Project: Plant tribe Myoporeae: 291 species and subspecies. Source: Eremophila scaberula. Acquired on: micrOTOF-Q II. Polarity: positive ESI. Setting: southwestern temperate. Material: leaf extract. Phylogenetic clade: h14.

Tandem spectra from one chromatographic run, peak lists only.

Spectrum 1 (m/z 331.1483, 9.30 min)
(137.0795 65)  (145.0258 137)  (168.0049 221)  (173.0569 73)  (177.0538 403)
(183.0275 999)  (189.0544 73)  (215.0738 67)  (217.0489 303)  (230.0593 88)
(231.0687 151)  (245.0801 66)  (257.0836 126)  (313.1675 89)

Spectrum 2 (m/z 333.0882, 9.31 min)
(137.0622 49)  (145.0302 140)  (150.0684 53)  (168.0037 201)  (177.0543 305)
(183.0284 999)  (184.0367 78)  (201.0555 33)  (209.0404 32)  (217.0612 39)
(218.0470 44)  (231.0587 47)  (257.0895 36)  (331.1535 80)

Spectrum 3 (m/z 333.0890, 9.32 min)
(137.0576 45)  (145.0295 158)  (150.0662 40)  (168.0033 271)  (177.0562 269)
(178.0566 32)  (183.0292 999)  (184.0309 95)  (217.0511 62)  (231.0583 33)
(331.1552 60)

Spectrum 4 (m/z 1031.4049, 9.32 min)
(325.0868 82)  (491.2092 299)  (492.2083 179)  (509.2161 229)  (551.2324 231)
(552.2354 144)  (569.2389 999)  (570.2431 381)  (715.2996 593)  (716.2914 217)
(716.3760 95)  (731.3412 84)  (877.3541 91)  (878.3361 85)

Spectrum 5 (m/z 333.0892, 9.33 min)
(137.0553 38)  (145.0283 131)  (168.0053 238)  (177.0546 290)  (178.0567 31)
(183.0302 999)  (184.0326 92)  (201.0526 30)  (217.0547 39)  (331.1531 61)
(333.0930 81)

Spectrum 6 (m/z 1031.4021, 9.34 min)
(491.1963 303)  (492.2067 96)  (509.2127 287)  (551.2257 238)  (552.2336 139)
(569.2414 999)  (570.2476 332)  (571.2431 59)  (715.3000 427)  (716.3055 288)
(717.2809 88)  (731.3078 76)  (877.3451 72)  (885.4546 66)

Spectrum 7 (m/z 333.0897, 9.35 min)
(145.0285 136)  (150.0744 53)  (168.0054 219)  (177.0548 310)  (183.0281 999)
(184.0319 75)  (185.0339 33)  (209.0457 60)  (217.0475 41)  (243.0987 89)
(257.1188 35)  (313.1799 41)  (331.1537 45)

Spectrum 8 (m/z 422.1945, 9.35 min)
(81.0371 65)  (97.0489 58)  (108.0429 48)  (109.0259 144)  (126.0531 76)
(127.0398 117)  (145.0486 58)  (151.0739 49)  (169.0858 999)  (170.0889 117)
(170.1222 63)  (183.1038 284)  (187.0604 127)  (187.0983 64)

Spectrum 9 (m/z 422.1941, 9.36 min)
(81.0372 39)  (97.0263 58)  (108.0463 53)  (109.0270 184)  (126.0533 37)
(127.0382 138)  (145.0522 43)  (169.0865 999)  (170.0887 130)  (183.1031 155)
(184.1012 43)  (187.0587 135)  (188.0694 37)  (205.0643 39)

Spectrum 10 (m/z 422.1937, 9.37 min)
(69.0345 32)  (85.0274 64)  (97.0287 39)  (108.0443 62)  (109.0282 92)
(127.0374 146)  (145.0509 43)  (169.0858 999)  (170.0893 169)  (183.1034 262)
(187.0583 204)  (187.0950 68)  (201.1098 44)

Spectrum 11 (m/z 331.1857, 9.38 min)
(168.0101 96)  (177.0516 118)  (183.0275 397)  (199.1104 99)  (203.0661 87)
(225.0839 129)  (229.0832 94)  (239.1033 123)  (243.1024 999)  (244.1074 109)
(257.1173 447)  (313.1804 521)  (314.1844 247)  (331.1813 83)

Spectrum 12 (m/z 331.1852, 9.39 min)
(171.0824 124)  (183.0284 162)  (185.0941 83)  (189.0543 77)  (199.1120 196)
(229.0805 91)  (239.1088 109)  (243.1039 999)  (244.1058 228)  (257.1153 518)
(258.1191 108)  (295.1771 97)  (313.1785 830)  (314.1808 157)

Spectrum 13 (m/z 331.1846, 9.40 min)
(83.0868 91)  (183.0315 173)  (185.0933 71)  (189.0516 71)  (189.0855 103)
(199.1143 120)  (201.0527 128)  (225.0929 82)  (239.1139 109)  (243.1017 999)
(244.1041 123)  (257.1165 414)  (258.1178 105)  (313.1801 553)

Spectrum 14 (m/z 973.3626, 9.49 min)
(605.2438 41)  (665.2582 999)  (665.5574 35)  (666.2602 416)  (667.2631 51)
(811.3336 96)  (812.2977 74)  (827.3201 206)  (828.3071 111)  (829.3460 36)
(973.3568 61)

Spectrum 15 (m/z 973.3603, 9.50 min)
(129.0574 32)  (605.2191 52)  (665.2561 999)  (666.2640 385)  (667.2723 85)
(811.3221 82)  (812.3079 62)  (827.3082 181)  (828.3094 103)  (973.3632 96)

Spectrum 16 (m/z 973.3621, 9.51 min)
(605.2468 34)  (665.2590 999)  (666.2622 395)  (667.2576 73)  (811.3123 76)
(812.3151 35)  (827.3101 211)  (828.3151 95)  (973.3748 61)

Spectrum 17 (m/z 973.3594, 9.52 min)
(665.2557 999)  (666.2599 442)  (667.2661 81)  (811.3223 71)  (812.3215 49)
(827.3180 200)  (828.3086 82)  (828.4271 33)  (973.3693 69)

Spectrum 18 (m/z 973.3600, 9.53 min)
(665.2594 999)  (666.2582 385)  (667.2694 81)  (811.3185 74)  (812.3449 34)
(827.3193 193)  (828.3179 101)  (829.3271 30)  (973.3668 72)

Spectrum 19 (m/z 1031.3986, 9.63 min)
(147.0624 66)  (325.0910 270)  (325.1631 67)  (326.0938 95)  (373.1993 77)
(543.2579 623)  (544.2665 179)  (561.2654 999)  (561.3597 228)  (562.2701 381)
(563.2952 75)  (569.2576 67)  (707.3149 106)  (731.2730 80)

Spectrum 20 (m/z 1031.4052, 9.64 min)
(163.0370 89)  (309.0902 51)  (309.1523 47)  (325.0991 210)  (326.0933 90)
(483.2320 113)  (543.2565 316)  (544.2634 224)  (561.2681 999)  (562.2680 263)
(563.2837 50)  (611.5425 49)  (705.2766 49)  (867.3704 62)

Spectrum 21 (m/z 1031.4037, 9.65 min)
(163.0396 147)  (309.0979 64)  (309.1396 81)  (325.0893 164)  (326.0908 109)
(483.2358 103)  (543.2562 751)  (544.2507 288)  (544.3405 115)  (559.3112 85)
(561.2667 999)  (562.2719 336)  (563.2732 103)  (569.2689 74)

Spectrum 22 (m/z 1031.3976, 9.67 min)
(163.0369 124)  (325.0948 319)  (483.2292 66)  (543.2630 520)  (544.2597 204)
(552.2319 57)  (559.2469 73)  (561.2693 999)  (561.3287 365)  (562.2840 221)
(569.2413 107)  (671.3795 61)  (689.2813 77)  (707.2935 66)

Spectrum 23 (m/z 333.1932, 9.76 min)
(168.0045 62)  (301.0367 42)  (316.0571 999)  (317.0611 581)  (318.0641 111)
(331.0822 519)

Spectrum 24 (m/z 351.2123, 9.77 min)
(159.0746 108)  (161.0984 129)  (173.0953 91)  (177.0564 77)  (187.1127 128)
(189.0865 122)  (201.1262 86)  (203.0748 122)  (205.0861 999)  (231.1045 103)
(245.1236 94)  (269.1965 105)  (315.1931 215)  (333.2152 89)

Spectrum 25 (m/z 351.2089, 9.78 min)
(69.0696 110)  (161.0961 323)  (187.0729 143)  (187.1094 102)  (189.0927 148)
(191.0671 115)  (201.1290 122)  (203.0692 124)  (205.0848 999)  (206.0888 183)
(231.0990 160)  (245.1156 239)  (297.1777 100)  (315.1913 347)

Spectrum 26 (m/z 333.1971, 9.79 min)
(161.0952 42)  (168.0056 59)  (175.1080 40)  (186.0252 35)  (189.0890 170)
(205.0837 72)  (273.0451 35)  (301.0341 35)  (302.0380 60)  (316.0575 999)
(317.0606 955)  (317.1706 40)  (318.0608 195)  (331.0797 313)

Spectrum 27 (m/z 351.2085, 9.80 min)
(159.0779 194)  (161.0967 297)  (187.0744 160)  (187.1134 126)  (189.0876 149)
(191.0705 190)  (201.1279 93)  (203.0695 126)  (205.0864 999)  (206.0872 195)
(231.1012 179)  (245.1161 184)  (297.1841 98)  (315.1936 199)

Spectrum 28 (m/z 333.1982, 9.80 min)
(159.0789 54)  (161.0972 72)  (173.0906 52)  (189.0898 341)  (201.1410 55)
(205.0854 156)  (206.0898 70)  (231.1037 65)  (297.1814 54)  (315.1917 121)
(316.0586 758)  (317.0612 999)  (318.0622 192)  (331.0822 501)

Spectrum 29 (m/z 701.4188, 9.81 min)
(205.0854 302)  (206.0866 36)  (259.1352 31)  (271.2047 54)  (315.1945 999)
(316.1990 202)  (333.2051 838)  (334.2080 216)  (351.2147 468)  (352.2182 134)
(353.2132 35)

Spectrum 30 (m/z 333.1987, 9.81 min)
(161.0959 216)  (162.1058 114)  (175.1143 107)  (187.0986 131)  (189.0891 596)
(191.0646 136)  (201.1309 110)  (205.0886 332)  (315.2022 201)  (316.0569 859)
(316.1319 150)  (317.0622 999)  (318.0598 243)  (331.0839 369)
